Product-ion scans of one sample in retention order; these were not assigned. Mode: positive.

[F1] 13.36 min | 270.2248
230.1334   0.05
228.1508   0.06
227.1450   0.10
226.1542   0.40
225.1607   1.00
224.1288   0.12
207.1479   0.23
196.1289   0.05
194.1576   0.06
179.1198   0.12
168.1085   0.23
167.1217   0.06
152.1131   0.05
142.0875   0.04
140.1059   0.14
124.1123   0.07
105.0658   0.04
98.0664   0.05

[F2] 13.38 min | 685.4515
683.3069   0.29
682.2766   0.47
665.4680   0.47
629.2375   0.27
608.4043   0.30
553.3367   0.97
539.3616   0.34
497.2726   1.00
495.7784   0.28
435.2518   0.27
431.2772   0.32
384.1423   0.30
359.0253   0.33
341.1577   0.43
313.1248   0.28
286.9802   0.30
255.0847   0.29
215.0835   0.32

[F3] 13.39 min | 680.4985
677.4177   0.05
664.4548   0.16
663.4458   0.49
609.3835   0.04
608.3985   0.22
607.3862   0.64
553.3348   0.15
552.3326   0.25
551.5584   0.04
551.3294   1.00
497.2664   0.05
496.2711   0.39
495.2656   0.65
439.2009   0.31
383.1389   0.06
359.0313   0.04
329.1870   0.04
122.9888   0.04

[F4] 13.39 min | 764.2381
431.0814   0.23
418.0341   0.18
417.0337   0.35
361.0274   0.54
360.0282   0.30
359.0294   0.31
357.0676   0.27
302.0616   0.27
301.0596   0.91
300.0611   0.63
299.0611   1.00
283.0503   0.19
241.0910   0.22
240.0952   0.22
239.0951   0.37
225.0415   0.34
167.0551   0.53
149.0468   0.20

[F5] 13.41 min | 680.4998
677.4092   0.04
665.4310   0.03
664.4547   0.22
663.4520   0.35
609.3919   0.04
608.4043   0.23
607.3915   0.56
553.3395   0.04
552.3345   0.30
551.3253   1.00
496.2666   0.25
495.2668   0.84
440.2050   0.03
439.2002   0.31
383.1436   0.05
271.1102   0.03

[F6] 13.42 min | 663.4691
609.4088   0.11
608.3947   0.13
607.3849   0.32
552.3360   0.20
551.3260   0.74
519.1656   0.08
497.2624   0.14
496.2684   0.53
495.2631   1.00
494.1689   0.07
456.0147   0.08
439.2002   0.37
371.9810   0.08
367.1938   0.09
339.0371   0.07
327.6909   0.07
136.0604   0.16
133.0855   0.07

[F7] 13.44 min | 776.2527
430.0893   0.14
429.0873   0.26
373.0822   0.16
372.0993   0.11
371.1004   0.30
361.0280   0.13
360.0279   0.17
359.0278   0.47
357.0678   0.18
356.0703   0.39
355.0690   1.00
300.0614   0.20
299.0604   0.56
297.0824   0.12
285.0099   0.27
225.0425   0.14
223.0622   0.35
167.0562   0.11

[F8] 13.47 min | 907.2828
431.0888   0.34
430.0858   0.44
429.0885   0.90
415.0360   0.17
360.0291   0.18
359.0306   0.79
357.0672   0.26
356.0732   0.38
355.0704   1.00
341.0178   0.13
301.0603   0.15
299.0618   0.48
241.0926   0.14
240.0967   0.21
239.0935   0.70
225.0412   0.40
221.0865   0.23
167.0567   0.15

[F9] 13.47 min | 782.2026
780.1489   0.20
432.0869   0.20
431.0801   0.17
373.1040   0.34
372.0993   0.21
361.0312   0.22
360.0287   0.21
359.0715   0.24
358.0655   0.26
357.0749   1.00
356.0732   0.53
355.0710   0.31
301.0661   0.37
300.0680   0.30
299.0603   0.31
225.0402   0.25
224.0598   0.23
223.0659   0.33

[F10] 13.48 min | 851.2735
446.1245   0.14
445.1196   0.13
430.0843   0.22
429.0913   0.28
373.0829   0.28
372.0995   0.31
371.0988   0.69
359.0290   0.63
357.0694   0.25
356.0712   0.45
355.0715   1.00
341.0126   0.17
300.0565   0.16
299.0622   0.54
281.0499   0.18
239.0950   0.17
225.0391   0.14
223.0634   0.47

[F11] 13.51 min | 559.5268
559.5191   1.00
557.4642   0.08
557.3796   0.08
520.4239   0.05
501.4808   0.05
405.2275   0.05
396.0750   0.05
378.2451   0.07
350.0670   0.05
333.2022   0.06
331.0477   0.05
321.9421   0.06
319.1437   0.07
301.0552   0.06
269.0755   0.04
259.1028   0.07
251.0898   0.06
186.1354   0.05

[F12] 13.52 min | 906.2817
431.0878   0.18
430.0855   0.27
429.0897   0.84
415.0368   0.15
360.0302   0.17
359.0281   0.49
357.0693   0.18
356.0694   0.32
355.0701   1.00
341.0190   0.10
300.0632   0.14
299.0617   0.61
281.0526   0.14
240.0977   0.19
239.0944   0.68
225.0433   0.31
221.0847   0.23
167.0549   0.34

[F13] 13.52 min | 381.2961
337.2360   0.17
336.2276   1.00
334.2078   0.12
322.2099   0.21
308.2357   0.15
291.1730   0.67
267.0495   0.13
263.1363   0.19
234.1115   0.46
225.1548   0.17
212.1454   0.13
208.0975   0.14
206.1165   0.13
180.0996   0.30
177.0015   0.13
158.9655   0.14
145.0990   0.13
126.0893   0.28

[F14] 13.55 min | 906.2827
431.0874   0.16
430.0918   0.32
429.0881   0.94
415.0374   0.20
361.0277   0.13
360.0300   0.18
359.0293   0.75
357.0714   0.21
356.0699   0.34
355.0699   1.00
341.0171   0.16
299.0610   0.62
281.0515   0.15
240.0965   0.18
239.0950   0.74
225.0442   0.29
221.0837   0.22
167.0544   0.28

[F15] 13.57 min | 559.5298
557.4391   0.24
557.3699   1.00
515.3300   0.44
499.0172   0.27
384.1501   0.24
350.3045   0.28
347.0002   0.31
327.9880   0.24
315.0289   0.25
295.1381   0.31
292.2036   0.24
230.1899   0.27
215.1308   0.31
201.1680   0.28
165.1684   0.33
140.0807   0.24
123.1094   0.25
123.0410   0.36

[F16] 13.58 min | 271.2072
227.1477   0.04
226.1495   0.20
225.1579   1.00
210.1121   0.03
207.1498   0.13
184.0880   0.05
179.1231   0.03
172.0923   0.04
170.1006   0.04
169.0825   0.06
168.1022   0.57
167.1181   0.11
151.1453   0.04
140.1072   0.12
126.0909   0.10
122.0935   0.04
100.0627   0.05
98.0611   0.05

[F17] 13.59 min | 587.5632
585.5381   1.00
585.4816   0.48
585.4468   0.48
323.1201   0.38
321.9573   0.45
320.9874   0.59
319.9550   0.44
302.0598   0.46
297.9513   0.53
267.1169   0.43
266.9739   0.38
251.1384   0.42
243.1087   0.45
233.1086   0.50
221.1124   0.38
214.9917   0.62
169.1551   0.40
109.1014   0.47

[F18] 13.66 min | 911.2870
432.0878   0.23
431.0854   0.66
430.0865   0.46
429.0883   0.59
361.0244   0.30
360.0282   0.36
359.0282   0.70
357.0652   0.49
356.0688   0.74
355.0687   1.00
300.0597   0.41
299.0616   0.50
285.0064   0.16
241.0925   0.24
240.0951   0.35
239.0943   0.77
225.0435   0.45
167.0552   0.37

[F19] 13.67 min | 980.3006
503.1115   0.30
431.0846   0.17
430.0892   0.18
429.0912   0.43
416.0465   0.11
415.0429   0.14
369.1155   0.18
360.0262   0.13
359.0264   0.35
356.0719   0.21
355.0682   0.47
341.0185   0.14
300.0624   0.11
299.0590   1.00
295.0975   0.23
239.0920   0.33
225.0473   0.41
167.0568   0.21

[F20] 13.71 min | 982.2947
504.1156   0.25
503.1104   0.27
430.1010   0.22
429.0924   0.51
418.9933   0.21
415.0372   0.37
360.0371   0.21
359.0269   0.48
356.0684   0.32
355.0695   0.62
301.0555   0.29
300.0652   0.45
299.0581   1.00
285.0059   0.20
239.0938   0.51
225.0419   0.43
167.0508   0.23
149.0473   0.20

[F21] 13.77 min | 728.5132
726.4767   0.37
725.9980   0.57
725.9095   0.38
725.3743   0.36
725.3349   0.40
725.0688   0.40
686.4379   0.47
429.2533   0.36
429.2026   0.38
389.2527   0.35
377.0788   0.35
330.0011   0.34
313.2044   0.63
302.2104   0.51
217.1326   0.40
186.1327   0.36
123.0199   0.39
99.0796   1.00

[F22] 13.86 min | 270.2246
231.1417   0.05
230.1403   0.07
227.1628   0.10
226.1465   0.15
225.1595   1.00
224.1288   0.09
214.1702   0.06
210.1137   0.05
207.1498   0.19
179.1172   0.13
168.1020   0.57
167.1168   0.13
142.1139   0.05
140.1089   0.09
130.0591   0.05
126.0927   0.17
124.0722   0.04
98.0638   0.10

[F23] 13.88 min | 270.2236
270.2224   0.05
268.1613   0.06
241.1708   0.08
232.1231   0.05
230.1390   0.06
226.1460   0.32
225.1594   1.00
207.1503   0.22
199.1228   0.06
191.1407   0.06
169.1086   0.11
169.0928   0.12
168.1035   0.30
167.1196   0.14
167.0674   0.06
155.0639   0.06
140.1078   0.20
98.0519   0.12

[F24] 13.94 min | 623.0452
620.3729   0.21
558.0111   0.63
540.0078   1.00
505.9923   0.16
477.9841   0.44
475.9947   0.41
457.9835   0.21
455.9902   0.15
415.9754   0.15
413.9734   0.20
395.1359   0.15
393.9492   0.21
331.9527   0.31
309.9508   0.17
309.0063   0.18
269.9363   0.22
246.9834   0.16
226.9502   0.18

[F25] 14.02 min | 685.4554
683.3031   0.27
621.4161   0.23
619.5159   0.21
547.2849   0.22
486.9245   0.21
360.0218   0.23
349.9712   0.34
342.8715   0.22
259.1288   0.21
256.1028   0.22
251.0262   0.39
226.9527   1.00
218.9245   0.32
217.9141   0.20
216.9284   0.61
216.0580   0.21
182.1106   0.21
162.0492   0.21

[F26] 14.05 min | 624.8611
623.0349   0.26
622.0281   1.00
558.0138   0.06
541.0178   0.04
540.0068   0.12
477.9905   0.07
455.9957   0.03
413.9741   0.04
226.9511   0.12
216.9200   0.12
158.9628   0.09

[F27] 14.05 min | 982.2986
505.1062   0.16
503.1107   0.39
431.0796   0.16
430.0882   0.23
429.0886   0.50
415.0403   0.19
359.0226   0.33
356.0706   0.20
355.0687   0.99
301.0549   0.18
300.0611   0.26
299.0594   1.00
295.1059   0.17
281.0526   0.18
240.0921   0.17
239.0943   0.60
225.0434   0.58
167.0506   0.18

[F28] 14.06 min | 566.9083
563.5255   0.03
516.3464   0.03
451.2537   0.06
416.0869   0.03
379.1737   0.04
371.1554   0.08
362.9260   0.03
318.9773   0.04
310.3051   0.17
282.2736   0.11
281.2934   0.06
251.9920   0.04
229.0108   0.04
227.9568   0.04
226.9501   1.00
175.0369   0.03
158.9926   0.04
158.9639   0.45

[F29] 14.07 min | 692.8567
691.3478   0.05
690.9613   0.29
690.4677   0.15
420.8947   0.06
387.9694   0.05
354.8976   0.07
353.1453   0.06
352.8992   0.15
349.9736   0.06
311.1083   0.06
279.9202   0.06
251.0288   0.05
248.9829   0.05
227.9639   0.05
226.9506   1.00
218.9207   0.18
216.9222   0.48
158.9625   0.19

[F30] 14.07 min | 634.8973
632.4149   0.06
430.8919   0.09
402.9531   0.05
362.9287   0.09
312.9902   0.05
300.9847   0.07
256.9915   0.06
255.0262   0.05
251.0232   0.09
227.9503   0.11
226.9503   1.00
216.9231   0.05
201.0441   0.05
194.1593   0.05
190.9252   0.05
158.9642   0.58
133.0044   0.05
101.0708   0.06

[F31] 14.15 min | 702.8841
430.9174   0.05
362.9252   0.18
294.9394   0.05
227.9549   0.06
226.9509   1.00
216.9189   0.04
158.9642   0.22

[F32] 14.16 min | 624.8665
623.0290   0.19
622.0274   1.00
558.0183   0.04
540.0010   0.14
475.9926   0.03
393.9664   0.04
226.9512   0.32
216.9234   0.18
158.9634   0.14

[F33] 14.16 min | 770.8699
498.8962   0.04
430.9170   0.17
363.9265   0.05
362.9283   0.30
294.9372   0.06
226.9501   1.00
158.9631   0.16

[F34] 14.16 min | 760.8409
759.0218   0.05
758.5160   0.27
758.0149   0.31
757.5154   0.33
691.5059   0.04
673.5111   0.06
430.9165   0.06
420.8823   0.15
362.9272   0.13
354.8935   0.08
352.8972   0.24
342.8720   0.06
282.9796   0.05
227.9542   0.04
226.9505   1.00
218.9171   0.12
216.9207   0.44
158.9630   0.21

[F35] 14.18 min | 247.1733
228.1109   0.04
189.1100   0.08
165.1114   0.04
148.0858   0.31
145.1070   0.03
125.0906   0.05
124.0874   1.00
107.0600   0.11

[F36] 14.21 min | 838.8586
566.8857   0.07
498.9066   0.11
431.9135   0.04
430.9116   0.41
420.8802   0.07
410.8566   0.04
364.9280   0.03
362.9250   0.33
312.9433   0.03
294.9437   0.07
242.9261   0.10
227.9494   0.03
226.9508   1.00
216.9253   0.08
178.1159   0.03
158.9648   0.06
140.0692   0.06
97.0668   0.03

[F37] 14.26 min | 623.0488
558.0157   0.31
541.0163   0.10
540.0067   1.00
477.9908   0.39
475.9891   0.22
457.9885   0.08
455.9911   0.19
415.9739   0.11
413.9771   0.13
393.9696   0.24
373.9712   0.05
351.9639   0.11
331.9487   0.10
309.9560   0.05
292.9200   0.06
289.9451   0.07
247.9290   0.06
245.9394   0.05

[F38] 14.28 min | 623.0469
559.0178   0.07
558.0194   0.25
541.0030   0.07
540.0065   1.00
477.9889   0.41
477.0052   0.05
475.9923   0.17
457.9878   0.07
455.9888   0.17
415.9708   0.18
413.9752   0.15
393.9714   0.22
391.9706   0.05
351.9579   0.06
331.9548   0.08
289.9450   0.11
287.9475   0.05
125.9880   0.06

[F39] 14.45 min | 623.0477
558.0197   0.33
541.0114   0.15
540.0073   1.00
478.9954   0.06
477.9908   0.37
475.9987   0.21
455.9896   0.19
415.9753   0.14
413.9775   0.14
395.9704   0.05
393.9717   0.22
373.9670   0.05
353.9564   0.05
351.9595   0.07
331.9528   0.14
311.9466   0.05
289.9432   0.09
269.9389   0.05

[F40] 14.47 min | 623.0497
558.0189   0.32
541.0118   0.12
540.0070   1.00
478.9911   0.07
477.9902   0.36
475.9955   0.21
457.9846   0.08
455.9897   0.22
415.9702   0.16
413.9778   0.16
395.9685   0.06
393.9720   0.24
351.9585   0.10
331.9534   0.11
291.9397   0.05
289.9455   0.05
287.9499   0.05
269.9377   0.05

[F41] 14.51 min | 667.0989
651.0778   0.06
623.0359   0.14
622.0259   1.00
606.9849   0.09
594.3878   0.06
540.0034   0.10
503.9127   0.06
496.7048   0.07
479.9944   0.06
465.7675   0.06
458.9599   0.06
408.1614   0.05
398.0180   0.06
307.1506   0.06
229.1304   0.06
200.9990   0.06
188.0022   0.06
141.0728   0.05

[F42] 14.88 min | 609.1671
564.1412   0.16
563.1452   0.45
562.1497   0.11
547.1406   0.13
546.1411   0.36
545.1378   1.00
543.1307   0.10
529.1216   0.13
528.1245   0.29
527.1277   0.66
526.1307   0.10
519.1455   0.09
518.1373   0.12
517.1436   0.34
500.1301   0.22
499.1317   0.49
472.1420   0.12
407.1348   0.11

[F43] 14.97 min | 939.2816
939.2864   0.11
930.7589   0.16
930.2574   0.17
768.1910   0.26
764.8511   0.09
760.8135   0.10
610.1692   0.11
533.7425   0.09
450.1277   0.14
449.1313   0.21
448.1194   1.00
299.0520   0.11
286.0676   0.91
263.0256   0.11
250.0502   0.24
243.1628   0.09
184.0382   0.17
152.0708   0.16

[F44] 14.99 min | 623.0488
558.0199   0.33
541.0090   0.13
540.0075   1.00
478.9861   0.06
477.9905   0.42
475.9947   0.28
457.9900   0.07
455.9870   0.22
415.9730   0.15
413.9768   0.17
395.9685   0.05
393.9707   0.28
391.9766   0.05
351.9603   0.11
331.9542   0.14
329.9569   0.06
289.9427   0.12
269.9404   0.06

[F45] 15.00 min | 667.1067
665.1173   0.04
658.8968   0.04
623.0353   0.16
622.0286   1.00
604.9692   0.06
595.0157   0.05
552.8319   0.04
540.0011   0.15
416.0299   0.05
379.0754   0.04
371.2140   0.05
371.1355   0.05
363.1542   0.05
297.1140   0.04
288.1489   0.06
211.1432   0.05
171.1156   0.05
171.0767   0.05

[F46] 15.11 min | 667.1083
667.1098   0.07
665.1042   0.08
653.9810   0.07
647.0995   0.07
646.3212   0.06
645.9332   0.06
623.0278   0.15
622.0272   1.00
600.0452   0.06
584.2505   0.07
559.0116   0.10
540.0010   0.06
453.0651   0.06
356.9416   0.07
231.1096   0.08
231.0716   0.07
207.1036   0.06
143.1174   0.06

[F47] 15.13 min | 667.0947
653.9904   0.05
623.0292   0.15
622.0272   1.00
601.0845   0.06
576.0228   0.07
542.0077   0.05
541.0083   0.05
540.0208   0.08
518.9952   0.05
486.2886   0.06
327.1629   0.05
327.1002   0.06
326.2233   0.06
319.1501   0.05
237.0841   0.13
225.0452   0.06
182.0803   0.06
120.0808   0.06

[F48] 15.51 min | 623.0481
558.0162   0.35
541.0084   0.12
540.0056   1.00
478.9850   0.06
477.9890   0.40
475.9936   0.23
457.9834   0.07
455.9850   0.23
415.9730   0.15
413.9756   0.16
393.9700   0.25
353.9563   0.05
351.9575   0.12
331.9539   0.13
291.9409   0.05
290.9295   0.05
289.9420   0.06
269.9375   0.07

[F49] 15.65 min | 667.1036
653.1328   0.04
652.2830   0.05
623.0388   0.11
622.0314   1.00
621.9724   0.08
540.0035   0.10
475.9870   0.05
437.9784   0.05
387.8007   0.04
386.6576   0.05
371.9987   0.04
333.9494   0.04
311.2020   0.05
308.1415   0.05
260.1221   0.04
225.0216   0.04
157.1138   0.05
147.0769   0.06

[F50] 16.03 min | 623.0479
558.0178   0.33
541.0099   0.11
540.0060   1.00
478.9867   0.06
477.9886   0.36
475.9919   0.23
457.9810   0.05
455.9867   0.19
415.9719   0.17
413.9770   0.16
395.9662   0.05
393.9714   0.23
373.9619   0.05
351.9609   0.10
333.9490   0.05
331.9538   0.11
290.9271   0.05
289.9425   0.08

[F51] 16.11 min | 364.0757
327.1436   0.04
250.0079   0.04
248.9594   0.03
230.9932   0.03
208.9739   0.04
208.9106   0.03
173.0873   0.03
158.9924   0.05
153.0418   0.12
152.0554   1.00
140.0609   0.04
139.1217   0.04
135.0268   0.11
131.0028   0.04
98.9804   0.04

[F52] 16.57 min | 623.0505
558.0155   0.39
541.0110   0.12
540.0063   1.00
478.9858   0.06
477.9904   0.43
475.9930   0.24
457.9870   0.08
455.9880   0.25
415.9719   0.14
413.9774   0.19
395.9681   0.06
393.9697   0.26
353.9589   0.06
351.9583   0.08
333.9517   0.06
331.9555   0.12
290.9290   0.06
289.9424   0.08

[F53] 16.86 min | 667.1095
623.0342   0.17
622.0333   1.00
621.9480   0.04
613.8241   0.04
608.0755   0.04
570.4999   0.04
561.0447   0.03
540.0132   0.17
522.7741   0.03
477.9872   0.05
477.0403   0.04
458.9364   0.04
454.0869   0.04
358.1343   0.05
353.9519   0.03
330.9773   0.04
174.0423   0.05
146.0193   0.04

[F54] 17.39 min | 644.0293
622.6791   0.42
617.9559   0.43
602.0197   1.00
567.6648   0.57
517.9412   0.49
476.6713   0.52
474.9551   0.45
373.9784   0.56
365.8288   0.41
209.1105   0.52
152.0620   0.47

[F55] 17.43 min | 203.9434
203.9394   1.00
187.9196   0.06
186.9395   0.07
185.9307   0.13
184.9617   0.07
177.9175   0.06
170.9635   0.06
169.9050   0.17
167.9174   0.27
166.9542   0.07
161.1073   0.07
160.0869   0.06
152.9062   0.06
150.9588   0.09
129.9764   0.06
118.9414   0.08
113.9686   0.09
100.9269   0.06

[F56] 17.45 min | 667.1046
623.0347   0.13
622.0280   1.00
542.2911   0.03
540.0123   0.16
529.7153   0.03
477.9813   0.03
354.9393   0.03
299.0967   0.03

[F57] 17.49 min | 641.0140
615.7299   0.40
603.0416   0.40
603.0060   0.43
602.0251   1.00
596.2501   0.50
582.0407   0.39
566.0141   0.42
559.0381   0.43
518.0038   0.47
457.9879   0.45
451.8288   0.56
249.0430   0.51
245.0689   0.42
229.9832   0.46

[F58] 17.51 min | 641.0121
618.9797   0.40
603.0195   0.28
602.0803   0.40
602.0230   1.00
582.0289   0.30
521.9594   0.31
510.9757   0.27
478.7350   0.43
432.9030   0.33
389.9244   0.35
302.1083   0.38
204.9757   0.27

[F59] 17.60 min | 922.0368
879.4910   0.45
789.9460   0.53
772.7280   0.49
660.0557   0.43
622.0297   1.00
569.6164   0.47
304.0883   0.52
250.0448   0.42
152.0574   0.49

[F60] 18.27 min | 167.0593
152.0222   0.16
151.0212   1.00
149.0423   0.20
135.0055   0.12
134.0151   0.11
133.0134   0.16
120.0783   0.21
118.9509   0.13
109.0826   0.11
108.0860   0.16
104.0524   0.24

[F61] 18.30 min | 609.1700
564.1422   0.24
563.1501   0.54
556.1230   0.12
547.1412   0.16
546.1684   0.23
546.1326   0.40
545.1355   1.00
544.1500   0.20
543.1560   0.14
528.1309   0.38
527.1279   0.64
525.1239   0.17
517.1382   0.40
500.1246   0.14
499.1237   0.68
498.1390   0.11
407.1439   0.13
152.0526   0.22

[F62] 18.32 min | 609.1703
565.1452   0.15
564.1498   0.17
563.1458   0.60
562.1466   0.14
547.1384   0.11
546.1397   0.33
545.1349   1.00
544.1418   0.18
543.1454   0.17
529.1309   0.12
528.1293   0.23
527.1254   0.92
525.1402   0.11
519.1438   0.12
518.1598   0.15
517.1483   0.35
501.1223   0.12
499.1281   0.71

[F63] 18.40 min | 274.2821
260.0606   0.09
256.2615   1.00
232.9564   0.12
217.9821   0.11
212.2339   0.15
189.0008   0.09
181.1257   0.10
169.1178   0.09
154.0359   0.11
145.0713   0.15
143.0864   0.09
138.0498   0.12
119.0751   0.10
106.0822   0.70
102.0917   0.22
100.0762   0.11
99.0436   0.14
97.0535   0.14

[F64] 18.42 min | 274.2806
272.2559   0.28
272.1385   0.21
260.9583   0.23
258.9783   0.26
257.2453   0.32
256.2636   1.00
254.2404   0.34
247.1428   0.21
227.8921   0.25
223.1361   0.30
212.0667   0.32
209.0111   0.21
163.0055   0.25
148.9911   0.25
148.1079   0.23
134.0549   0.23
123.0770   0.26
105.0790   0.28

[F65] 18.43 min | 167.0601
157.9950   0.24
154.0079   0.30
153.0265   0.16
151.0232   1.00
149.0489   0.17
139.1260   0.25
134.9970   0.27
133.0126   0.76
119.0003   0.17
115.0076   0.23

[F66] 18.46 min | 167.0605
152.0185   1.00
151.0227   0.80
150.0408   0.32
139.1245   0.43
135.0107   0.39
133.0049   0.47
107.0571   0.42

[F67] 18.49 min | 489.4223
446.3567   0.10
445.3485   0.20
444.3523   1.00
431.2033   0.04
399.0370   0.04
382.3101   0.05
327.2096   0.05
310.0468   0.04
283.0915   0.04
247.0000   0.04
209.0560   0.04
207.1002   0.04
191.1017   0.05
184.0630   0.06
179.0724   0.04
165.1638   0.05
152.0589   0.05
130.0446   0.05

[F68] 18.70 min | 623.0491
558.0175   0.38
541.0084   0.17
540.0062   1.00
477.9885   0.45
475.9928   0.26
457.9798   0.07
455.9852   0.21
415.9703   0.18
413.9770   0.16
393.9689   0.24
373.9656   0.05
353.9577   0.07
351.9575   0.14
331.9539   0.11
290.9250   0.06
289.9421   0.10
287.9461   0.05
269.9356   0.06

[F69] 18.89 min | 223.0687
214.9929   0.28
211.0175   0.23
210.0117   0.81
209.0091   0.82
208.0347   0.57
207.0320   1.00
195.0448   0.27
191.0012   0.98
189.0176   0.25
181.0999   0.36
180.1005   0.34
178.0905   0.22
169.0441   0.25
142.0723   0.25
137.0271   0.24
132.9572   0.39
124.1151   0.38
96.9336   0.34

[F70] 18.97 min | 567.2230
565.5685   0.19
565.3704   0.25
565.1749   0.22
564.3765   0.63
527.3651   0.23
477.2100   1.00
357.9248   0.23
341.9174   0.18
327.3241   0.24
313.9362   0.18
310.3051   0.45
300.3084   0.30
282.2823   0.99
223.0861   0.18
192.1476   0.18
120.0762   0.17
115.0757   0.36
108.0542   0.16

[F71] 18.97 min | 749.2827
661.2684   0.38
660.2623   0.50
659.2689   1.00
657.2619   0.33
438.1978   0.30
435.0110   0.36
431.2007   0.32
416.7929   0.28
381.0512   0.29
315.0368   0.35
309.1252   0.29
229.1970   0.29
209.0860   0.34
186.0913   0.32
174.0138   0.28
166.0535   0.31
164.0330   0.35
123.0406   0.49

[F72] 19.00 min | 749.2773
708.0020   0.28
703.2639   0.49
660.2727   0.68
659.2589   1.00
569.2808   0.53
441.2003   0.32
437.1969   0.33
427.1794   0.28
370.0756   0.33
355.1312   0.31
333.1967   0.33
243.0088   0.30
209.0746   0.48
176.1413   0.32
174.9851   0.28
144.9937   0.29
140.0707   0.36
135.0774   0.29

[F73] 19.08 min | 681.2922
635.2623   0.41
592.2791   0.24
591.2841   1.00
589.2780   0.36
546.2741   0.21
545.2757   0.27
543.2452   0.24
511.1526   0.23
437.1995   0.18
383.2372   0.16
337.1022   0.22
332.7383   0.16
329.1359   0.20
287.1459   0.21
190.0505   0.22
174.0318   0.16
173.0815   0.30
115.0653   0.18

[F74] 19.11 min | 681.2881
679.4509   0.27
635.2836   0.34
592.2735   0.27
591.2739   1.00
589.2733   0.19
545.2748   0.25
525.2096   0.19
438.1877   0.19
395.3506   0.20
383.2076   0.19
371.2367   0.20
335.2180   0.21
319.2167   0.29
226.1239   0.20
177.1301   0.20
173.0774   0.26
165.0297   0.21
117.0922   0.25

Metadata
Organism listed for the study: Colostethus panamansis
MS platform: maXis
Setting: ventral skin
Medium: R2A broth
Extract: ethyl acetate
Dataset: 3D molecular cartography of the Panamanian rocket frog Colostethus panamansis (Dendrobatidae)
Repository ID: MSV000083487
